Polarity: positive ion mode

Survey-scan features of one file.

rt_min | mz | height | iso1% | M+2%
15.18 | 543.200 | 1.2e1 | - | -
15.18 | 700.649 | 1.1e1 | - | -
15.19 | 578.566 | 3.4e1 | - | -
15.19 | 582.595 | 2.9e1 | - | -
15.19 | 541.194 | 2.8e1 | - | -
15.19 | 630.591 | 2.7e1 | - | -
15.19 | 247.880 | 1.3e1 | - | -
15.19 | 182.194 | 9.1e0 | - | -
15.20 | 546.503 | 3.6e1 | - | -
15.20 | 156.992 | 2.5e1 | - | -
15.20 | 532.480 | 2.4e1 | - | -
15.20 | 523.509 | 1.9e1 | - | -
15.20 | 600.538 | 1.5e1 | - | -
15.20 | 570.477 | 1.3e1 | - | -
15.20 | 691.456 | 1.3e1 | - | -
15.20 | 928.250 | 1.2e1 | - | -
15.20 | 626.651 | 1.2e1 | - | -
15.20 | 519.468 | 1.2e1 | - | -
15.21 | 620.611 | 3.5e1 | - | -
15.21 | 508.485 | 3.4e1 | - | -
15.21 | 510.398 | 2.8e1 | - | -
15.21 | 664.679 | 2.4e1 | - | -
15.21 | 447.261 | 2.2e1 | - | -
15.21 | 229.142 | 1.7e1 | - | -
15.21 | 561.520 | 1.6e1 | - | -
15.21 | 603.560 | 1.5e1 | - | -
15.21 | 158.960 | 1.3e1 | - | -
15.21 | 125.973 | 1.2e1 | - | -
15.21 | 126.967 | 1.2e1 | - | -
15.21 | 456.444 | 1.2e1 | - | -
15.22 | 101.507 | 4.1e1 | - | -
15.22 | 574.526 | 3.0e1 | - | -
15.22 | 662.659 | 2.8e1 | - | -
15.22 | 616.579 | 2.4e1 | - | -
15.22 | 256.916 | 2.2e1 | - | -
15.22 | 167.988 | 2.2e1 | - | -
15.22 | 413.280 | 2.0e1 | - | -
15.22 | 619.596 | 1.8e1 | - | -
15.22 | 647.422 | 1.4e1 | - | -
15.22 | 478.439 | 1.2e1 | - | -
15.22 | 215.125 | 1.2e1 | - | -
15.22 | 154.972 | 9.8e0 | - | -
15.23 | 594.588 | 4.2e1 | - | -
15.23 | 482.467 | 2.8e1 | - | -
15.23 | 553.544 | 2.0e1 | - | -
15.23 | 927.233 | 1.9e1 | - | -
15.23 | 102.507 | 1.6e1 | - | -
15.24 | 505.251 | 5.1e1 | - | -
15.24 | 632.603 | 4.2e1 | - | -
15.24 | 534.496 | 3.7e1 | 56 | -
15.24 | 636.641 | 3.1e1 | - | -
15.24 | 506.474 | 2.7e1 | - | -
15.24 | 672.644 | 2.1e1 | - | -
15.25 | 592.574 | 4.8e1 | - | -
15.25 | 628.581 | 2.6e1 | - | -
15.25 | 492.446 | 1.7e1 | - | -
15.25 | 207.017 | 1.7e1 | - | -
15.25 | 663.667 | 1.5e1 | - | -
15.25 | 517.445 | 1.0e1 | - | -
15.26 | 550.535 | 4.7e1 | - | -
15.26 | 114.015 | 3.4e1 | - | -
15.26 | 658.624 | 2.6e1 | - | -
15.26 | 623.632 | 2.2e1 | - | -
15.26 | 704.688 | 1.4e1 | - | -
15.26 | 728.703 | 1.0e1 | - | -
15.26 | 646.626 | 2.7e1 | - | -
15.26 | 560.507 | 2.7e1 | - | -
15.26 | 607.596 | 2.3e1 | - | -
15.26 | 137.966 | 1.9e1 | - | -
15.26 | 529.256 | 1.8e1 | - | -
15.26 | 528.543 | 1.6e1 | - | -
15.26 | 570.496 | 1.4e1 | - | -
15.26 | 642.609 | 1.3e1 | - | -
15.27 | 138.980 | 3.2e1 | - | -
15.27 | 560.522 | 2.9e1 | - | -
15.27 | 637.639 | 1.9e1 | - | -
15.27 | 511.510 | 1.9e1 | - | -
15.27 | 516.355 | 1.6e1 | - | -
15.27 | 716.193 | 1.0e1 | - | -
15.28 | 245.880 | 4.9e1 | - | -
15.28 | 676.663 | 2.6e1 | - | -
15.28 | 633.618 | 2.4e1 | - | -
15.28 | 551.530 | 2.3e1 | - | -
15.28 | 565.551 | 2.1e1 | - | -
15.28 | 465.253 | 1.5e1 | - | -
15.28 | 419.299 | 1.1e1 | - | -
15.29 | 538.526 | 4.2e1 | - | -
15.29 | 244.886 | 2.6e1 | - | -
15.29 | 688.666 | 2.2e1 | - | -
15.29 | 113.964 | 1.6e1 | - | -
15.29 | 603.406 | 1.6e1 | - | -
15.30 | 536.520 | 4.7e1 | - | -
15.30 | 548.519 | 3.9e1 | - | -
15.30 | 558.494 | 2.2e1 | - | -
15.30 | 677.684 | 1.8e1 | - | -
15.30 | 158.971 | 1.7e1 | - | -
15.30 | 539.200 | 1.4e1 | - | -
15.30 | 710.647 | 1.1e1 | - | -
15.30 | 483.471 | 9.1e0 | - | -
15.31 | 536.512 | 4.6e1 | - | -
15.31 | 572.522 | 1.9e1 | - | -
15.31 | 659.630 | 1.2e1 | - | -
15.31 | 682.614 | 1.1e1 | - | -
15.31 | 185.992 | 9.8e0 | - | -
15.31 | 109.521 | 9.1e0 | - | -
15.31 | 534.505 | 3.5e1 | - | -
15.31 | 660.644 | 3.2e1 | - | -
15.31 | 602.560 | 3.0e1 | - | -
15.31 | 551.542 | 2.7e1 | - | -
15.31 | 674.666 | 2.6e1 | - | -
15.31 | 927.236 | 2.1e1 | - | -
15.31 | 577.541 | 2.0e1 | - | -
15.31 | 586.544 | 1.9e1 | - | -
15.31 | 511.502 | 1.7e1 | - | -
15.31 | 740.684 | 1.1e1 | - | -
15.32 | 540.540 | 4.1e1 | - | -
15.32 | 662.647 | 3.5e1 | - | -
15.32 | 100.959 | 2.6e1 | - | -
15.32 | 241.890 | 1.7e1 | - | -
15.33 | 512.519 | 3.0e1 | - | -
15.33 | 630.595 | 2.9e1 | - | -
15.33 | 567.559 | 2.2e1 | - | -
15.34 | 522.501 | 4.4e1 | - | -
15.34 | 574.534 | 3.1e1 | - | -
15.34 | 101.010 | 3.0e1 | - | -
15.34 | 644.612 | 2.8e1 | - | -
15.34 | 496.481 | 2.7e1 | - | -
15.34 | 506.467 | 2.3e1 | - | -
15.34 | 702.675 | 2.0e1 | - | -
15.35 | 592.583 | 4.5e1 | - | -
15.35 | 618.594 | 3.7e1 | - | -
15.35 | 579.564 | 2.8e1 | - | -
15.35 | 541.549 | 1.9e1 | - | -
15.35 | 715.200 | 1.6e1 | - | -
15.35 | 612.528 | 1.3e1 | - | -
15.35 | 655.600 | 1.2e1 | - | -
15.36 | 580.572 | 5.1e1 | - | -
15.36 | 636.634 | 3.1e1 | - | -
15.36 | 563.541 | 2.7e1 | - | -
15.36 | 623.629 | 2.3e1 | - | -
15.36 | 561.525 | 2.2e1 | - | -
15.36 | 494.809 | 2.1e1 | - | -
15.36 | 631.612 | 1.9e1 | - | -
15.36 | 112.968 | 1.4e1 | - | -
15.36 | 505.450 | 8.1e0 | - | -
15.37 | 562.529 | 4.8e1 | - | -
15.37 | 652.671 | 2.7e1 | - | -
15.37 | 605.592 | 2.4e1 | - | -
15.37 | 617.571 | 2.3e1 | - | -
15.37 | 551.534 | 2.1e1 | - | -
15.37 | 273.172 | 1.8e1 | - | -
15.37 | 112.083 | 1.4e1 | - | -
15.37 | 928.253 | 1.2e1 | - | -
15.37 | 559.507 | 1.0e1 | - | -
15.37 | 576.546 | 4.6e1 | 56 | -
15.37 | 520.490 | 2.5e1 | - | -
15.37 | 482.463 | 1.9e1 | - | -
15.37 | 643.599 | 1.4e1 | - | -
15.38 | 498.498 | 3.0e1 | - | -
15.38 | 413.277 | 2.9e1 | - | -
15.38 | 537.518 | 2.7e1 | - | -
15.38 | 549.516 | 2.3e1 | - | -
15.38 | 674.651 | 2.3e1 | - | -
15.38 | 422.346 | 1.9e1 | - | -
15.38 | 497.494 | 1.6e1 | - | -
15.39 | 450.381 | 2.2e1 | - | -
15.39 | 665.676 | 1.8e1 | - | -
15.39 | 698.656 | 1.6e1 | - | -
15.40 | 608.610 | 4.3e1 | - | -
15.40 | 636.644 | 4.3e1 | - | -
15.40 | 453.783 | 4.1e1 | - | -
15.40 | 471.334 | 3.2e1 | - | -
15.40 | 558.500 | 2.4e1 | - | -
15.40 | 457.300 | 2.0e1 | - | -
15.40 | 124.965 | 1.8e1 | - | -
15.40 | 102.127 | 1.8e1 | - | -
15.40 | 716.711 | 1.8e1 | - | -
15.40 | 492.450 | 1.7e1 | - | -
15.40 | 673.639 | 1.7e1 | - | -
15.40 | 182.190 | 1.2e1 | - | -
15.41 | 521.489 | 2.0e1 | - | -
15.41 | 244.888 | 1.7e1 | - | -
15.41 | 511.519 | 1.3e1 | - | -
15.41 | 172.986 | 9.1e0 | - | -
15.42 | 538.529 | 5.0e1 | - | -
15.42 | 678.680 | 2.7e1 | - | -
15.42 | 586.532 | 2.5e1 | - | -
15.42 | 673.656 | 1.5e1 | - | -
15.42 | 136.024 | 1.3e1 | - | -
15.42 | 694.717 | 1.3e1 | - | -
15.42 | 111.913 | 9.4e0 | - | -
15.42 | 604.585 | 3.6e1 | - | -
15.42 | 553.556 | 2.3e1 | - | -
15.42 | 484.482 | 2.2e1 | - | -
15.42 | 167.990 | 1.7e1 | - | -
15.42 | 649.661 | 1.6e1 | - | -
15.42 | 391.296 | 1.1e1 | - | -
15.43 | 618.596 | 4.1e1 | - | -
15.43 | 223.990 | 3.7e1 | - | -
15.43 | 569.580 | 2.2e1 | - | -
